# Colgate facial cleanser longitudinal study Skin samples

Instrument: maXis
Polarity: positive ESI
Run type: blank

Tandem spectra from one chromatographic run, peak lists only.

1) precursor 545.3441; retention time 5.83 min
	543.331 (92)
	529.311 (56)
	528.380 (35)
	527.322 (34)
	498.268 (41)
	432.226 (39)
	431.272 (43)
	429.260 (45)
	405.252 (47)
	383.199 (41)
	371.227 (37)
	359.222 (56)
	337.100 (47)
	315.220 (59)
	305.248 (38)
	290.177 (40)
	267.162 (41)
	261.141 (37)
	256.244 (37)
	255.028 (37)
	249.152 (38)
	242.141 (37)
	221.128 (38)
	213.132 (43)
	195.137 (39)
	188.077 (45)
	173.132 (34)
	169.123 (49)
	165.100 (100)
	163.111 (35)
	156.096 (45)
	133.106 (41)
	125.060 (41)
	121.096 (38)
	113.094 (38)
	109.066 (52)

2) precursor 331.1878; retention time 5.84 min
	331.186 (100)
	315.111 (11)
	313.276 (55)
	313.183 (12)
	311.227 (39)
	311.192 (9)
	299.190 (11)
	293.253 (20)
	292.191 (21)
	289.174 (12)
	273.137 (14)
	269.123 (21)
	262.181 (16)
	254.225 (13)
	247.127 (15)
	245.197 (4)
	237.214 (19)
	223.097 (23)
	209.150 (16)
	150.062 (22)
	149.054 (59)
	145.103 (21)
	107.089 (30)
	99.078 (16)
	96.089 (26)
	85.066 (29)

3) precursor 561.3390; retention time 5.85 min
	561.335 (100)
	559.361 (41)
	559.322 (79)
	540.320 (19)
	524.302 (18)
	513.414 (17)
	503.368 (17)
	487.261 (30)
	445.282 (19)
	444.282 (19)
	415.236 (19)
	407.240 (19)
	405.255 (19)
	381.287 (16)
	381.239 (29)
	361.234 (24)
	347.216 (17)
	313.218 (19)
	295.148 (22)
	293.199 (17)
	281.163 (21)
	271.157 (18)
	261.148 (18)
	261.112 (19)
	253.146 (21)
	245.142 (40)
	205.123 (19)
	200.146 (18)
	193.159 (16)
	191.142 (16)
	189.107 (23)
	177.114 (19)
	174.088 (17)
	165.117 (18)
	135.085 (16)
	125.097 (19)

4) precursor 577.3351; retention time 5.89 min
	577.338 (100)
	575.407 (15)
	575.358 (44)
	562.365 (11)
	559.404 (14)
	559.332 (17)
	556.336 (11)
	511.322 (11)
	493.277 (11)
	471.270 (11)
	429.132 (13)
	419.250 (15)
	407.256 (10)
	404.247 (13)
	395.200 (11)
	377.202 (15)
	361.194 (15)
	355.255 (11)
	337.103 (12)
	315.142 (14)
	313.167 (10)
	275.129 (14)
	267.114 (12)
	263.124 (24)
	251.124 (21)
	247.097 (11)
	201.092 (10)
	192.076 (10)
	187.110 (12)
	183.103 (13)
	179.106 (10)
	153.092 (13)
	148.125 (14)
	133.100 (10)
	125.096 (21)
	123.039 (11)

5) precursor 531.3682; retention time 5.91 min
	531.369 (100)
	529.379 (21)
	529.348 (41)
	529.315 (13)
	528.347 (11)
	513.352 (9)
	513.306 (9)
	493.347 (12)
	473.336 (15)
	455.303 (8)
	415.266 (18)
	401.217 (9)
	391.216 (12)
	387.140 (9)
	369.224 (8)
	343.223 (11)
	329.175 (9)
	305.180 (8)
	297.172 (8)
	293.195 (10)
	287.234 (9)
	283.209 (8)
	251.125 (18)
	249.149 (7)
	229.118 (12)
	219.102 (9)
	213.150 (9)
	186.106 (8)
	175.112 (9)
	173.133 (7)
	171.116 (15)
	170.111 (10)
	167.139 (10)
	149.093 (17)
	143.102 (8)
	121.105 (10)

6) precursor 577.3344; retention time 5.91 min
	577.337 (100)
	575.382 (29)
	575.324 (42)
	561.367 (13)
	560.348 (13)
	557.346 (12)
	479.260 (14)
	425.307 (15)
	403.248 (11)
	390.344 (11)
	371.173 (11)
	365.233 (12)
	365.145 (17)
	361.196 (39)
	335.177 (19)
	329.245 (16)
	293.204 (13)
	279.146 (17)
	277.173 (15)
	276.146 (13)
	275.128 (33)
	275.089 (14)
	269.216 (12)
	261.146 (16)
	261.108 (14)
	251.239 (11)
	248.143 (16)
	243.115 (14)
	243.089 (12)
	242.162 (11)
	209.158 (11)
	125.062 (13)
	123.117 (16)
	123.078 (18)
	99.042 (11)
	95.052 (14)

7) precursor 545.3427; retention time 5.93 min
	545.345 (100)
	543.358 (32)
	543.322 (28)
	529.381 (9)
	514.333 (9)
	511.388 (22)
	441.296 (9)
	429.254 (13)
	387.234 (9)
	371.219 (9)
	361.221 (9)
	357.242 (8)
	345.197 (8)
	321.190 (10)
	319.182 (9)
	283.146 (8)
	277.172 (10)
	275.161 (9)
	269.116 (8)
	249.147 (9)
	245.134 (10)
	233.129 (9)
	233.083 (13)
	213.069 (8)
	206.080 (10)
	203.176 (9)
	203.146 (9)
	201.173 (10)
	193.121 (9)
	181.083 (8)
	177.094 (8)
	161.092 (8)
	159.117 (11)
	149.131 (11)
	149.062 (9)
	97.064 (8)

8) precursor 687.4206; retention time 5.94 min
	687.419 (100)
	685.417 (48)
	685.371 (22)
	684.422 (24)
	671.632 (23)
	669.442 (38)
	649.350 (23)
	499.289 (34)
	493.352 (21)
	491.286 (21)
	486.321 (28)
	481.287 (47)
	453.289 (23)
	443.273 (21)
	438.345 (22)
	436.308 (26)
	429.197 (21)
	366.133 (27)
	365.134 (39)
	363.184 (30)
	359.227 (36)
	319.183 (22)
	317.177 (27)
	310.240 (20)
	306.196 (22)
	305.216 (22)
	293.139 (21)
	281.151 (23)
	262.143 (22)
	255.139 (29)
	237.133 (21)
	233.116 (21)
	227.129 (22)
	167.073 (26)
	149.097 (29)
	125.060 (20)

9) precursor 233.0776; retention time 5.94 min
	233.081 (100)
	231.157 (8)
	197.012 (14)
	161.058 (8)
	137.064 (7)

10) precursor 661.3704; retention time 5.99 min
	659.392 (9)
	658.445 (4)
	641.412 (4)
	627.423 (3)
	624.443 (3)
	559.291 (3)
	529.337 (4)
	487.337 (5)
	472.364 (4)
	471.300 (4)
	443.229 (6)
	425.315 (4)
	423.355 (4)
	393.247 (4)
	369.251 (4)
	366.134 (17)
	365.134 (100)
	319.227 (10)
	318.223 (3)
	315.203 (4)
	311.185 (4)
	309.157 (4)
	306.144 (4)
	302.175 (5)
	297.198 (4)
	257.150 (9)
	255.174 (3)
	253.119 (4)
	233.155 (4)
	229.158 (4)
	196.117 (5)
	190.069 (3)
	167.104 (5)
	161.100 (4)
	157.131 (4)
	143.110 (4)

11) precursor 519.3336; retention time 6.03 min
	517.362 (33)
	517.315 (92)
	517.274 (15)
	516.385 (29)
	503.365 (20)
	463.232 (21)
	457.303 (29)
	419.270 (16)
	383.247 (16)
	379.281 (16)
	362.245 (20)
	338.108 (20)
	307.159 (18)
	299.128 (16)
	279.205 (19)
	265.203 (21)
	263.237 (30)
	259.202 (16)
	251.055 (17)
	249.183 (15)
	246.142 (18)
	237.081 (17)
	229.156 (16)
	205.085 (17)
	196.059 (16)
	194.030 (15)
	189.129 (15)
	184.074 (100)
	179.108 (27)
	160.130 (16)
	119.082 (16)
	115.073 (20)
	110.068 (16)
	99.042 (17)
	95.051 (18)
	75.044 (18)

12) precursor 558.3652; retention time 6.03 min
	556.382 (65)
	541.454 (38)
	541.339 (68)
	539.442 (58)
	523.292 (42)
	521.315 (44)
	497.313 (41)
	460.261 (52)
	459.163 (38)
	415.241 (42)
	385.258 (41)
	361.188 (57)
	359.227 (38)
	350.166 (43)
	349.232 (44)
	345.206 (100)
	315.208 (41)
	300.203 (45)
	273.176 (40)
	267.124 (42)
	261.112 (48)
	257.229 (52)
	249.147 (52)
	246.148 (40)
	221.115 (41)
	220.169 (43)
	220.109 (59)
	212.135 (40)
	209.118 (38)
	191.182 (57)
	189.129 (36)
	177.090 (42)
	175.147 (38)
	165.134 (71)
	125.095 (43)
	95.085 (45)

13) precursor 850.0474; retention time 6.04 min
	850.051 (43)
	848.457 (6)
	847.477 (10)
	837.404 (4)
	813.468 (5)
	808.999 (17)
	807.998 (100)
	747.450 (5)
	675.985 (14)
	655.978 (5)
	583.994 (8)
	570.214 (5)
	554.287 (5)
	528.393 (4)
	507.393 (4)
	455.866 (4)
	433.246 (4)
	431.244 (6)
	411.944 (4)
	376.110 (4)
	375.194 (5)
	309.201 (5)
	307.217 (4)
	299.923 (8)
	293.229 (4)
	247.133 (9)
	246.140 (4)
	245.134 (10)
	227.121 (6)
	213.117 (5)
	207.101 (5)
	184.073 (10)
	167.108 (5)
	127.073 (4)
	107.046 (5)
	93.067 (4)

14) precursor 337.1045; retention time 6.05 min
	337.105 (100)
	335.222 (26)
	335.180 (8)
	321.245 (5)
	319.248 (6)
	303.234 (2)
	295.192 (6)
	263.077 (5)
	255.118 (4)
	253.044 (4)
	251.242 (3)
	251.168 (5)
	247.124 (6)
	239.053 (4)
	235.099 (2)
	170.108 (7)
	163.147 (6)
	143.106 (3)
	133.102 (6)

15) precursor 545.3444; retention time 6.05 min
	545.347 (100)
	543.355 (24)
	543.313 (22)
	499.370 (11)
	495.361 (13)
	489.291 (12)
	467.326 (16)
	457.233 (12)
	447.272 (12)
	429.262 (12)
	415.279 (13)
	413.268 (11)
	405.258 (14)
	403.249 (13)
	386.236 (11)
	384.260 (13)
	363.214 (14)
	341.206 (12)
	337.099 (11)
	277.173 (16)
	265.143 (13)
	251.120 (11)
	240.125 (14)
	233.113 (17)
	204.091 (14)
	201.161 (12)
	192.141 (11)
	191.140 (12)
	191.108 (14)
	167.103 (12)
	165.133 (13)
	163.113 (11)
	160.085 (11)
	135.114 (11)
	123.083 (14)
	97.066 (18)

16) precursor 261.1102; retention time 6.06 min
	261.111 (100)
	243.210 (5)
	199.140 (5)
	177.086 (12)
	175.020 (5)
	137.090 (6)
	125.134 (8)
	105.067 (7)

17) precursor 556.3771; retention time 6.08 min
	554.412 (26)
	554.208 (100)
	553.202 (57)
	541.344 (20)
	539.332 (25)
	537.372 (36)
	524.362 (22)
	437.253 (21)
	416.216 (27)
	402.327 (20)
	401.218 (22)
	369.233 (30)
	344.117 (22)
	343.157 (21)
	310.227 (24)
	303.192 (20)
	293.205 (22)
	280.100 (24)
	273.183 (23)
	261.187 (23)
	246.163 (23)
	245.140 (21)
	227.128 (34)
	208.061 (22)
	207.101 (21)
	201.162 (25)
	195.100 (20)
	189.124 (27)
	183.136 (23)
	169.120 (56)
	169.085 (30)
	165.126 (22)
	149.057 (21)
	122.060 (50)
	99.039 (23)
	97.103 (23)

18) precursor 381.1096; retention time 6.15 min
	381.108 (100)
	379.307 (4)
	379.243 (16)
	361.277 (12)
	353.265 (9)
	350.281 (11)
	327.240 (9)
	325.258 (3)
	321.243 (6)
	317.244 (9)
	301.245 (3)
	295.243 (9)
	291.195 (10)
	277.221 (8)
	263.229 (6)
	229.997 (11)
	213.114 (11)
	210.133 (8)
	184.069 (14)
	128.077 (13)
	109.064 (13)
	105.034 (13)

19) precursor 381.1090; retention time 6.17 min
	381.106 (100)
	379.292 (6)
	379.161 (5)
	378.050 (2)
	364.243 (2)
	345.225 (5)
	331.206 (3)
	243.149 (4)
	191.102 (8)
	174.079 (9)
	173.095 (8)
	169.086 (9)
	169.024 (8)
	167.100 (3)
	155.107 (8)
	127.075 (7)
	125.091 (5)
	107.084 (9)
	105.033 (7)

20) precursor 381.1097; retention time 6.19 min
	381.108 (100)
	379.246 (21)
	379.184 (11)
	367.164 (8)
	365.255 (13)
	364.217 (9)
	361.232 (8)
	335.182 (5)
	333.208 (17)
	329.182 (11)
	289.091 (9)
	265.152 (8)
	261.216 (11)
	217.194 (20)
	187.144 (12)
	167.106 (13)
	147.117 (10)
	138.073 (8)
	127.075 (15)
	119.079 (12)
	111.114 (10)
	107.052 (14)
	106.037 (14)
	97.065 (16)
	93.074 (2)

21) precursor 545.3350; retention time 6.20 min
	545.340 (86)
	543.370 (29)
	543.340 (24)
	529.331 (23)
	528.321 (28)
	527.362 (33)
	527.314 (40)
	526.353 (23)
	511.369 (30)
	427.320 (21)
	403.242 (24)
	402.232 (25)
	401.217 (100)
	391.297 (17)
	383.202 (80)
	371.236 (47)
	357.226 (65)
	339.261 (23)
	303.189 (18)
	299.262 (17)
	295.144 (17)
	291.239 (28)
	259.171 (18)
	224.127 (17)
	221.136 (17)
	213.114 (23)
	204.151 (19)
	203.171 (19)
	195.120 (18)
	193.119 (31)
	179.108 (17)
	177.119 (26)
	175.092 (43)
	147.079 (19)
	133.086 (19)
	87.040 (29)

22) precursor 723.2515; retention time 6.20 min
	721.398 (5)
	720.445 (5)
	705.474 (6)
	705.406 (5)
	703.430 (4)
	692.383 (4)
	551.330 (4)
	488.071 (5)
	385.241 (5)
	383.205 (9)
	383.108 (10)
	382.111 (26)
	381.247 (4)
	381.108 (100)
	380.248 (6)
	379.269 (6)
	378.247 (6)
	366.149 (7)
	365.137 (26)
	364.251 (4)
	361.230 (5)
	348.188 (4)
	317.218 (5)
	311.264 (5)
	289.177 (5)
	260.155 (5)
	253.124 (4)
	247.209 (9)
	235.175 (4)
	227.124 (9)
	191.140 (5)
	185.075 (13)
	184.070 (58)
	173.129 (4)
	163.076 (6)
	123.084 (5)

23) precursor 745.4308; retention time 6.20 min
	743.439 (11)
	743.377 (4)
	742.454 (4)
	729.440 (4)
	557.340 (6)
	529.384 (4)
	491.353 (4)
	487.300 (4)
	484.363 (6)
	483.367 (47)
	453.211 (4)
	434.262 (4)
	419.242 (5)
	417.260 (7)
	415.232 (6)
	405.248 (4)
	404.287 (20)
	403.281 (100)
	402.279 (4)
	401.261 (4)
	397.214 (7)
	369.220 (4)
	365.140 (15)
	284.136 (4)
	282.159 (4)
	272.166 (4)
	247.202 (5)
	239.238 (5)
	227.131 (17)
	225.171 (4)
	221.138 (5)
	207.104 (4)
	137.092 (4)
	133.101 (6)
	123.113 (4)
	123.079 (4)

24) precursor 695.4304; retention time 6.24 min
	693.477 (100)
	693.401 (31)
	692.447 (12)
	515.350 (10)
	469.335 (12)
	421.332 (15)
	404.271 (15)
	401.258 (13)
	401.229 (15)
	350.205 (16)
	303.154 (10)
	291.225 (18)
	287.155 (11)
	275.135 (12)
	271.158 (11)
	266.168 (10)
	254.144 (10)
	239.191 (11)
	235.064 (11)
	215.154 (13)
	209.077 (13)
	191.146 (10)
	188.114 (11)
	187.112 (10)
	185.077 (15)
	184.073 (95)
	183.097 (11)
	174.127 (10)
	170.086 (12)
	169.113 (11)
	165.088 (11)
	141.128 (10)
	131.070 (10)
	105.066 (11)
	99.044 (10)
	89.058 (13)

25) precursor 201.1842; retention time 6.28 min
	201.182 (100)
	183.168 (3)
	109.096 (6)
	103.082 (8)
	97.099 (5)
	89.057 (17)

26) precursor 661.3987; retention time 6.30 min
	661.394 (100)
	659.426 (30)
	659.360 (17)
	658.926 (29)
	646.418 (11)
	645.438 (21)
	641.415 (14)
	627.422 (16)
	475.341 (26)
	435.328 (10)
	419.238 (9)
	415.251 (14)
	364.250 (14)
	363.175 (12)
	347.173 (11)
	317.248 (12)
	291.227 (30)
	287.181 (9)
	267.187 (10)
	265.168 (14)
	247.206 (18)
	227.129 (13)
	224.132 (10)
	223.133 (47)
	221.140 (29)
	205.122 (29)
	193.120 (9)
	184.070 (16)
	177.113 (46)
	175.095 (11)
	166.092 (12)
	165.091 (15)
	163.110 (12)
	133.085 (16)
	131.070 (14)
	127.149 (13)

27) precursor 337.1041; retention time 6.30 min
	337.106 (100)
	335.278 (2)
	335.218 (11)
	335.119 (1)
	321.246 (11)
	319.298 (2)
	319.270 (4)
	318.131 (2)
	317.284 (3)
	317.218 (2)
	317.069 (3)
	313.180 (3)
	309.235 (3)
	295.210 (3)
	295.173 (2)
	293.213 (4)
	293.147 (2)
	291.201 (3)
	283.145 (2)
	281.122 (3)
	277.211 (3)
	275.203 (2)
	269.157 (1)
	248.137 (4)
	227.181 (4)
	219.171 (3)
	215.182 (4)
	215.131 (4)
	188.123 (3)
	181.099 (3)
	175.150 (3)
	163.145 (2)
	155.065 (3)
	107.082 (5)

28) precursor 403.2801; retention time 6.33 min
	403.280 (100)
	401.259 (2)
	392.711 (2)
	385.275 (2)
	366.303 (1)
	347.166 (1)
	319.027 (1)
	301.215 (1)
	300.145 (2)
	299.149 (4)
	289.092 (2)
	285.174 (1)
	272.150 (1)
	272.080 (2)
	271.081 (14)
	259.131 (1)
	248.131 (1)
	243.085 (3)
	225.072 (1)
	223.152 (1)
	221.129 (1)
	218.156 (2)
	216.037 (2)
	215.017 (6)
	201.157 (1)
	191.149 (1)
	187.025 (9)
	169.121 (1)
	169.012 (6)
	163.107 (1)
	159.025 (2)
	141.018 (3)
	133.087 (1)
	113.058 (1)
	113.021 (2)
	109.029 (1)

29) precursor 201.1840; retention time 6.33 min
	201.181 (100)
	135.150 (3)
	103.075 (13)
	97.102 (15)

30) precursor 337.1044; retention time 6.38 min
	337.108 (100)
	335.213 (12)
	335.181 (5)
	335.123 (7)
	321.233 (4)
	319.297 (5)
	319.281 (6)
	319.244 (5)
	319.195 (6)
	291.191 (6)
	283.255 (4)
	279.121 (8)
	278.225 (7)
	223.127 (7)
	209.158 (6)
	207.101 (17)
	193.119 (7)
	189.094 (8)
	181.124 (6)
	123.080 (7)
	123.040 (5)
	107.051 (5)
	93.067 (6)
